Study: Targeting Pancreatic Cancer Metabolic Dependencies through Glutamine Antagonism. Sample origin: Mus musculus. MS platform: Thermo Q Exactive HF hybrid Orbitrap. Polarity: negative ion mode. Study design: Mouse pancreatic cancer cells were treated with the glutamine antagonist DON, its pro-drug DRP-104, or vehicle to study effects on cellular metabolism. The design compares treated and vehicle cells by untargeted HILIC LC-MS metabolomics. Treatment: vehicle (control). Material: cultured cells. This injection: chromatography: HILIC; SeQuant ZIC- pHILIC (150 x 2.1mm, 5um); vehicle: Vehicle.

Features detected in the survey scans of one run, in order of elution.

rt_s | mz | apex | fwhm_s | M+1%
165 | 78.0389 | 7.6e4 | 16 | -
165 | 241.0715 | 7.1e4 | 21 | -
165 | 295.1542 | 6.6e4 | 13 | -
165 | 223.0275 | 6.3e4 | 36 | -
165 | 204.1398 | 4.9e4 | 14 | -
165 | 381.9527 | 4.7e4 | 16 | -
165 | 584.3554 | 4.5e4 | 36 | -
165 | 91.0048 | 4.0e4 | 18 | -
165 | 794.5436 | 3.8e4 | 12 | -
165 | 267.1961 | 3.2e4 | 20 | -
165 | 213.1489 | 3.2e4 | 19 | -
165 | 450.2054 | 3.1e4 | 12 | -
165 | 335.2222 | 3.1e4 | 18 | -
165 | 325.1649 | 3.0e4 | 15 | -
165 | 215.1645 | 3.0e4 | 22 | -
165 | 830.5887 | 2.7e4 | 52 | -
167 | 185.1539 | 1.2e5 | 13 | -
167 | 121.8949 | 1.2e5 | 18 | -
167 | 121.9170 | 1.1e5 | 10 | -
167 | 464.3132 | 8.5e4 | 43 | -
167 | 243.1959 | 4.0e4 | 20 | -
167 | 241.1799 | 3.6e4 | 17 | -
167 | 321.1700 | 3.5e4 | 12 | -
167 | 241.1436 | 3.4e4 | 22 | -
167 | 381.2023 | 3.3e4 | 55 | -
168 | 571.2870 | 1.1e5 | 25 | 40
168 | 215.9696 | 7.3e4 | 10 | -
168 | 78.0274 | 6.9e4 | 18 | -
168 | 293.2686 | 5.3e4 | 17 | -
168 | 409.2348 | 5.2e4 | 34 | -
168 | 554.3079 | 4.5e4 | 29 | -
168 | 134.8934 | 4.3e4 | 21 | -
168 | 494.2512 | 4.2e4 | 24 | -
168 | 291.1233 | 3.7e4 | 10 | -
168 | 227.2643 | 3.6e4 | 20 | -
168 | 568.3600 | 3.6e4 | 34 | -
168 | 767.5412 | 3.1e4 | 46 | -
168 | 267.1596 | 3.0e4 | 17 | -
170 | 478.2924 | 1.6e5 | 33 | 23
170 | 78.0163 | 7.8e4 | 10 | -
